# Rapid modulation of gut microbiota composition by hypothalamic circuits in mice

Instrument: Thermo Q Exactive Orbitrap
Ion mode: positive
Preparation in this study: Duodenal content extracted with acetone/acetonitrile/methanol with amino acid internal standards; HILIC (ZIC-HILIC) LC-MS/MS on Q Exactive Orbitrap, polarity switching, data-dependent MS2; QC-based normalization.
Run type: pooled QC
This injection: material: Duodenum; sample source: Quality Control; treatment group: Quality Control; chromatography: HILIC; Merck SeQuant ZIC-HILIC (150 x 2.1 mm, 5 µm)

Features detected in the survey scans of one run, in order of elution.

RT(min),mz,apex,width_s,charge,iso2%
13.44,123.0552,6.7e5,13,-,-
13.44,258.0878,6.6e5,13,-,-
13.44,67.0418,5.2e5,22,-,-
13.44,258.0836,5.1e5,13,-,-
13.44,83.0803,2.6e5,19,-,-
13.44,86.0712,2.5e5,145,-,-
13.44,665.7461,1.8e5,10,-,-
13.44,443.5884,1.5e5,13,-,-
13.44,221.0180,1.4e5,16,-,-
13.44,166.0618,1.3e5,13,-,-
13.44,552.3130,7.0e4,13,-,-
13.44,107.0603,6.6e4,22,-,-
13.44,222.1124,4.4e4,19,-,-
13.44,132.1128,4.3e4,45,-,-
13.44,476.3057,4.2e4,42,-,-
13.50,74.0600,1.3e6,13,-,-
13.50,794.2972,9.6e5,13,-,-
13.50,84.0574,6.9e5,100,1,-
13.50,131.0814,4.1e5,13,-,-
13.50,86.0964,3.4e5,93,-,-
13.50,60.0811,3.1e5,67,-,-
13.50,117.0658,2.3e5,16,-,-
13.50,121.0648,2.0e5,74,-,-
13.50,542.1725,1.9e5,13,2,-
13.50,387.2961,1.9e5,16,-,-
13.50,132.0993,1.8e5,22,-,-
13.50,591.3489,1.6e5,13,-,-
13.50,64.7772,1.5e5,13,-,-
13.50,408.6427,1.2e5,13,-,-
13.50,102.0662,1.1e5,48,-,-
13.50,93.0651,1.1e5,48,-,-
13.50,173.1285,9.4e4,16,-,-
13.50,131.1179,7.7e4,42,-,-
13.50,130.1226,6.7e4,164,-,-
13.50,175.1164,6.3e4,29,-,-
13.50,153.1021,5.1e4,29,-,-
13.50,167.0826,4.1e4,26,-,-
13.50,170.1174,3.8e4,29,-,-
13.50,149.0742,3.5e4,116,-,-
13.50,155.0750,3.3e4,32,-,-
13.55,258.1215,9.0e5,19,-,-
13.55,124.1000,6.5e5,42,-,-
13.55,308.0902,3.8e5,19,-,-
13.55,266.1598,3.6e5,13,-,-
13.55,382.2262,3.2e5,13,2,-
13.55,358.0345,8.0e4,19,-,-
13.55,175.1075,7.5e4,22,-,-
13.55,115.0726,5.9e4,45,-,-
13.55,152.1070,5.7e4,106,-,-
13.55,147.1136,5.5e4,32,-,-
13.55,99.0552,5.0e4,473,-,-
13.55,155.0686,4.1e4,58,-,-
13.55,122.0811,3.4e4,22,-,-
13.60,138.1025,5.6e5,13,-,-
13.60,515.3542,2.6e5,13,-,-
13.60,368.2287,2.0e5,13,-,-
13.60,348.0792,7.2e4,22,-,-
13.60,786.5983,4.5e4,58,-,-
13.66,387.2708,4.3e5,10,-,-
13.66,138.0580,3.0e5,16,-,-
13.66,163.0712,2.9e5,13,-,-
13.66,66.0340,2.6e5,171,-,-
13.66,114.0339,1.1e5,61,-,-
13.66,176.1030,7.6e4,19,-,-
13.66,157.0971,4.9e4,241,-,-
13.71,74.0601,1.1e6,13,-,-
13.71,275.1346,7.6e5,13,-,-
13.71,83.0631,4.4e5,19,-,-
13.71,297.1166,1.6e5,10,-,-
13.71,270.1638,1.5e5,13,-,-
13.71,625.1150,1.4e5,13,-,-
13.71,608.0884,1.4e5,13,-,-
13.71,456.3178,1.3e5,19,-,-
13.71,630.0702,1.0e5,10,-,-
13.71,359.2648,9.3e4,16,-,-
13.71,110.0586,8.6e4,58,-,-
13.71,451.2656,4.9e4,19,-,-
13.71,182.0924,4.5e4,19,-,-
13.71,137.0709,4.2e4,155,-,-
13.71,120.0476,4.1e4,35,-,-
13.71,357.3552,3.6e4,58,-,-
13.71,299.1825,3.3e4,77,-,-
13.71,416.2860,2.8e4,29,-,-
13.76,137.0458,1.2e6,32,-,-
13.76,123.0552,7.3e5,16,-,-
13.76,227.1249,5.8e5,64,-,-
13.76,220.0927,2.1e5,10,-,-
13.76,204.0866,1.1e5,42,-,-
13.76,372.2237,1.1e5,19,-,-
13.76,110.0583,8.7e4,80,-,-
13.76,542.0680,7.6e4,19,-,-
13.76,430.3020,6.0e4,16,-,-
13.76,133.0973,3.9e4,61,-,-
13.76,139.0552,3.2e4,58,-,-
13.76,192.1084,3.2e4,84,-,-
13.76,216.0630,3.2e4,29,-,-
13.76,122.0711,2.8e4,138,-,-
13.76,68.0451,2.8e4,167,-,-
13.76,112.0393,2.7e4,58,-,-
13.76,506.4924,2.6e4,42,-,-
13.76,370.0518,2.6e4,48,-,-
13.76,114.0801,2.5e4,16,-,-
13.82,114.0620,3.3e5,45,-,-
13.82,437.2506,2.9e5,16,1,-
13.82,261.1191,2.8e5,13,-,-
13.82,114.0714,2.5e5,45,-,-
13.82,283.1010,1.8e5,13,-,-
13.82,114.0726,1.2e5,32,-,-
13.82,324.0586,7.8e4,19,-,-
13.82,152.0220,3.5e4,58,-,-
13.82,400.2953,2.7e4,51,-,-
13.87,329.1928,1.3e5,13,-,-
13.87,374.1820,1.1e5,13,-,-
13.92,74.0601,1.1e6,16,-,-
13.92,91.0583,5.6e5,64,-,-
13.92,70.0652,1.9e5,48,-,-
13.92,256.0901,1.6e5,19,-,-
13.92,190.0822,1.0e5,13,-,-
13.92,87.0441,7.2e4,16,-,-
13.92,105.0740,5.0e4,32,-,-
13.92,90.0780,3.7e4,19,-,-
13.92,118.0905,2.9e4,48,-,-
13.98,193.0819,6.5e5,13,-,-
13.98,234.1083,3.9e5,10,-,-
13.98,136.0481,3.3e5,64,-,-
13.98,303.1448,2.4e5,16,-,-
13.98,345.2491,9.0e4,19,-,-
13.98,123.9408,8.1e4,51,-,-
13.98,560.3185,6.7e4,29,-,-
13.98,294.1293,6.6e4,19,-,-
13.98,75.0756,3.1e4,19,-,-
13.98,226.9513,2.7e4,45,-,-
14.03,146.0811,4.4e5,116,-,-
14.03,142.9480,2.0e5,58,-,-
14.03,245.1857,1.7e5,16,-,-
14.03,425.2504,1.2e5,13,-,-
14.03,340.1976,1.2e5,19,-,-
14.03,178.9926,3.6e4,45,-,-
14.03,411.2343,3.3e4,32,-,-
14.08,123.0552,7.0e5,19,-,-
14.08,227.9254,4.6e4,48,-,-
14.08,81.0258,4.5e4,68,-,-
14.08,132.0032,4.3e4,48,-,-
14.08,183.9746,4.0e4,48,-,-
14.08,360.1660,3.3e4,13,-,-
14.14,88.0757,8.5e5,177,-,-
14.14,141.1134,8.5e5,93,-,-
14.14,359.2649,2.9e5,29,1,-
14.14,460.3126,1.8e5,13,-,-
14.14,148.9934,1.4e5,55,-,-
14.14,334.6626,1.1e5,13,-,-
14.14,391.2367,9.1e4,13,-,-
14.14,199.9753,5.7e4,55,-,-
14.14,81.0643,5.3e4,103,-,-
14.14,228.1283,5.2e4,61,-,-
14.14,164.9300,3.7e4,51,-,-
14.14,217.1045,3.3e4,32,-,-
14.14,121.9744,3.2e4,29,-,-
14.14,135.0027,2.7e4,32,-,-
14.14,174.1238,2.5e4,23,-,-
14.19,107.9668,3.7e5,55,-,-
14.19,220.0927,2.2e5,13,-,-
14.19,81.0423,1.5e5,58,-,-
14.19,181.9882,1.4e5,61,-,-
14.19,456.2926,1.2e5,13,-,-
14.19,209.9459,1.0e5,55,-,-
14.19,363.2056,8.5e4,13,-,-
14.19,158.9640,8.2e4,58,-,-
14.19,142.0264,6.9e4,141,-,-
14.19,231.1702,6.9e4,22,-,-
14.19,441.2454,6.2e4,13,-,-
14.19,175.9542,5.8e4,48,-,-
14.19,362.7585,5.1e4,13,-,-
14.19,234.9563,4.2e4,55,-,-
14.19,158.9219,3.5e4,51,-,-
14.19,165.9254,2.7e4,42,-,-
14.19,106.0394,2.6e4,48,-,-
14.19,377.3237,2.5e4,35,-,-
14.19,201.9909,2.5e4,39,-,-
14.24,614.3865,9.3e4,13,-,-
14.24,378.1616,5.1e4,23,-,-
14.24,190.1437,3.9e4,138,-,-
14.24,486.3024,3.5e4,16,-,-
14.24,183.9651,2.8e4,35,-,-
14.24,196.0038,2.8e4,51,-,-
14.30,301.1866,1.2e5,13,-,-
14.30,370.2081,6.3e4,35,-,-
14.30,482.2716,3.4e4,13,-,-
14.35,342.1558,2.3e5,13,-,-
14.35,684.2552,6.6e4,13,-,-
14.35,474.3040,5.1e4,13,-,-
14.40,123.0552,9.6e5,32,-,-
14.40,269.1606,4.9e5,16,-,-
14.40,102.0913,4.2e5,16,-,-
14.40,340.1976,3.6e5,13,-,-
14.40,90.9766,1.8e5,58,-,-
14.40,373.2553,1.6e5,13,-,-
14.40,533.3277,9.0e4,13,-,-
14.40,331.2336,5.8e4,26,-,-
14.40,536.2544,5.7e4,13,-,-
14.40,241.0016,4.0e4,51,-,-
14.40,213.9828,3.9e4,51,-,-
14.40,164.9204,3.4e4,26,-,-
14.46,110.0599,8.1e4,55,-,-
14.46,142.9385,6.6e4,35,-,-
14.46,80.9480,6.2e4,55,-,-
14.46,81.0489,3.0e4,45,-,-
14.46,82.9449,2.7e4,29,-,-
14.51,74.0601,1.2e6,36,-,-
14.51,287.1169,9.2e5,16,1,-
14.51,62.0603,5.5e5,16,-,-
14.51,132.0967,5.0e4,26,-,-
14.51,154.0974,4.9e4,29,-,-
14.51,144.1383,3.6e4,55,-,-
14.51,115.0502,3.3e4,138,-,-
14.51,162.0582,3.3e4,61,-,-
14.57,67.0418,4.3e5,23,-,-
14.57,326.1819,6.2e4,23,-,-
14.57,607.2287,5.2e4,13,-,-
14.62,384.7716,2.3e5,19,-,-
14.62,184.0868,1.0e5,19,-,-
14.62,110.0201,8.6e4,174,-,-
14.62,283.9977,6.7e4,29,-,-
14.68,389.1208,9.6e5,23,1,-
14.68,550.2051,8.6e5,13,1,-
14.68,297.1319,4.6e5,16,-,-
14.68,185.0707,3.9e5,16,-,-
14.68,222.0290,3.4e5,19,-,-
14.68,124.9998,3.3e5,16,-,-
14.68,572.1870,2.2e5,16,-,-
14.68,480.6541,1.4e5,16,-,-
14.68,166.0263,1.2e5,16,-,-
14.68,561.1958,1.2e5,13,-,-
14.68,98.9837,1.2e5,16,-,-
14.68,394.0987,1.0e5,16,-,-
14.68,325.0242,4.5e4,32,-,-
14.68,770.8464,4.4e4,16,-,-
14.68,145.1083,3.8e4,42,-,-
14.68,105.0698,3.5e4,154,-,-
14.68,230.2113,2.9e4,93,-,-
14.68,402.2704,2.7e4,35,-,-
14.73,184.0666,8.0e5,16,-,-
14.73,62.0603,6.0e5,26,-,-
14.73,84.0574,5.5e5,61,-,-
14.73,67.0418,4.2e5,32,-,-
14.73,278.1600,1.8e5,13,-,-
14.73,184.0048,1.7e5,19,-,-
14.73,359.2397,1.3e5,39,-,-
14.73,302.5656,1.1e5,13,-,-
14.73,474.2664,1.1e5,16,-,-
14.73,376.2954,1.1e5,639,-,-
14.73,427.1057,1.0e5,19,-,-
14.73,114.0986,9.2e4,74,-,-
14.73,117.0658,8.7e4,26,-,-
14.73,405.0913,7.4e4,19,-,-
14.73,415.1753,5.9e4,16,-,-
14.73,389.6222,5.5e4,16,-,-
14.73,437.2609,4.6e4,13,-,-
14.73,209.0920,3.5e4,109,-,-
14.73,442.2759,3.2e4,13,-,-
14.73,156.1020,2.8e4,16,-,-
14.73,159.1240,2.8e4,61,-,-
14.73,127.0614,2.7e4,55,-,-
14.73,92.1102,2.7e4,48,-,-
14.73,105.0443,2.5e4,35,-,-
14.78,79.0291,5.3e5,234,-,-
14.78,269.1605,4.4e5,16,-,-
14.78,428.2863,3.3e5,13,-,-
14.78,214.6468,1.9e5,13,-,-
14.78,297.5879,1.3e5,23,-,-
14.78,114.0551,6.4e4,26,-,-
14.78,383.2035,6.0e4,26,-,-
14.78,252.1439,3.7e4,51,-,-
14.78,116.0663,3.4e4,23,-,-
14.78,154.0862,3.3e4,164,-,-
14.78,170.0810,3.1e4,45,-,-
14.78,155.0687,3.1e4,39,-,-
14.78,458.2961,2.9e4,16,-,-
14.78,71.0241,2.5e4,23,-,-
14.83,198.1236,9.2e5,13,-,-
14.83,102.0913,4.3e5,45,-,-
14.83,228.0369,5.0e4,26,-,-
14.89,322.1869,1.1e6,13,1,-
14.89,94.0525,4.4e5,498,-,-
14.89,60.0811,2.0e5,48,-,-
14.89,274.0424,1.1e5,29,-,-
14.89,291.0325,8.7e4,51,-,-
14.89,385.2553,8.4e4,42,-,-
14.89,304.0317,6.9e4,22,-,-
14.89,474.0987,6.2e4,19,-,-
14.89,146.1652,5.1e4,84,-,-
14.89,227.6548,4.2e4,16,-,-
14.89,423.2345,4.1e4,32,-,-
14.89,380.3265,3.8e4,228,-,-
14.89,308.5788,3.3e4,23,-,-
14.94,331.2335,2.3e5,16,-,-
14.94,356.1925,1.2e5,13,-,-
14.94,229.1547,7.3e4,13,-,-
14.94,127.0502,5.8e4,51,-,-
14.94,118.0654,3.6e4,58,-,-
14.94,219.1339,3.3e4,32,-,-
14.94,183.0844,3.1e4,64,-,-
14.94,100.0505,2.8e4,412,-,-
15.00,374.2392,2.0e5,16,-,-
15.00,395.2284,1.7e5,13,-,-
15.00,365.2179,1.2e5,13,-,-
15.00,457.2400,9.6e4,13,-,-
15.00,634.3222,9.0e4,16,-,-
15.00,487.0877,7.3e4,29,-,-
15.00,432.2804,6.5e4,54,-,-
15.00,465.1064,5.7e4,29,-,-
15.00,114.0740,5.2e4,106,-,-
15.00,225.1232,3.7e4,13,-,-
15.00,83.0457,2.8e4,45,-,-
15.00,509.0690,2.8e4,22,-,-
15.05,262.0504,3.7e5,13,-,-
15.05,304.0224,3.6e5,22,-,-
15.05,157.0607,2.3e5,42,-,-
15.05,169.0607,1.6e5,71,-,-
15.05,326.0042,1.2e5,29,-,-
15.05,271.0743,4.6e4,48,-,-
15.05,376.9860,3.5e4,19,-,-
15.05,319.9962,3.1e4,19,-,-
15.05,105.1103,2.6e4,48,-,-
15.10,121.0648,2.2e5,80,-,-
15.10,252.9768,1.3e5,13,-,-
15.10,137.9832,1.1e5,22,-,-
15.10,133.0277,1.0e5,16,-,-
15.10,257.9322,9.4e4,16,-,-
15.10,158.9124,5.2e4,29,-,-
15.10,234.9468,5.1e4,29,-,-
15.10,423.9715,4.6e4,16,-,-
15.10,171.0763,3.7e4,173,-,-
15.16,123.0552,8.2e5,38,-,-
15.16,197.1032,4.3e5,16,-,-
15.16,206.1143,2.7e5,13,-,-
15.16,384.7718,2.7e5,19,2,-
15.16,142.9385,2.4e5,32,-,-
15.16,183.9651,1.4e5,35,-,-
15.16,345.2240,5.8e4,16,-,-
15.16,322.2123,5.1e4,16,-,-
15.16,159.1127,4.1e4,341,-,-
15.16,275.9733,3.6e4,22,-,-
15.16,113.1073,3.5e4,93,-,-
15.16,154.0611,2.8e4,51,-,-
15.16,261.9076,2.7e4,22,-,-
15.21,294.1809,4.4e5,16,-,-
15.21,67.0418,4.3e5,231,-,-
15.21,361.1978,2.7e5,13,-,-
15.21,317.2180,1.4e5,16,-,-
15.21,345.2491,1.2e5,16,-,-
15.21,361.2441,9.5e4,19,-,-
15.21,389.2502,9.5e4,19,-,-
15.21,124.0757,7.4e4,231,-,-
15.21,357.2491,6.0e4,45,-,-
15.21,249.0450,4.9e4,16,-,-
15.21,173.1284,4.3e4,22,-,-
15.21,389.2357,3.9e4,22,-,-
15.21,181.0144,3.3e4,58,-,-
15.21,239.1485,2.6e4,42,-,-
15.26,130.1590,1.1e6,164,-,-
15.26,88.0757,8.6e5,64,-,-
15.26,141.1134,7.7e5,16,-,-
15.26,136.0618,6.3e5,267,-,-
15.26,62.0603,6.1e5,99,-,-
15.26,114.0625,2.8e5,55,-,-
15.26,227.1137,2.7e5,16,-,-
15.26,60.0447,2.4e5,479,-,-
15.26,66.0340,2.1e5,16,-,-
15.26,121.0760,1.5e5,13,-,-
15.26,110.0598,1.0e5,22,-,-
15.26,164.9205,8.8e4,29,-,-
15.26,600.3716,8.5e4,13,-,-
15.26,126.1277,6.2e4,19,-,-
15.26,87.0552,5.8e4,202,-,-
15.26,96.0574,5.1e4,160,-,-
15.26,227.9159,4.1e4,51,-,-
15.26,95.0635,4.1e4,54,-,-
15.26,140.1070,3.4e4,35,-,-
15.26,139.0947,3.4e4,196,-,-
15.26,153.1021,3.2e4,115,-,-
15.26,147.9836,3.1e4,67,-,-
15.26,222.1487,2.9e4,103,-,-
15.26,75.0756,2.9e4,38,-,-
15.26,506.4924,2.5e4,61,-,-
15.31,123.0552,6.7e5,13,-,-
15.31,326.1818,1.9e5,16,-,-
15.31,397.2188,5.8e4,13,-,-
15.37,319.1397,9.5e5,13,1,-
15.37,240.1704,4.5e5,16,1,-
15.37,359.2396,1.1e5,19,-,-
15.37,188.1393,1.0e5,19,-,-
15.37,84.0663,4.6e4,16,-,-
15.42,82.0481,6.9e5,29,-,-
15.42,189.1345,9.7e4,13,-,-
15.42,184.1079,3.5e4,87,-,-
15.42,137.0651,3.1e4,157,-,-
15.47,81.0423,1.2e5,112,-,-
15.47,416.2612,1.0e5,13,-,-
15.47,375.2356,7.9e4,26,-,-
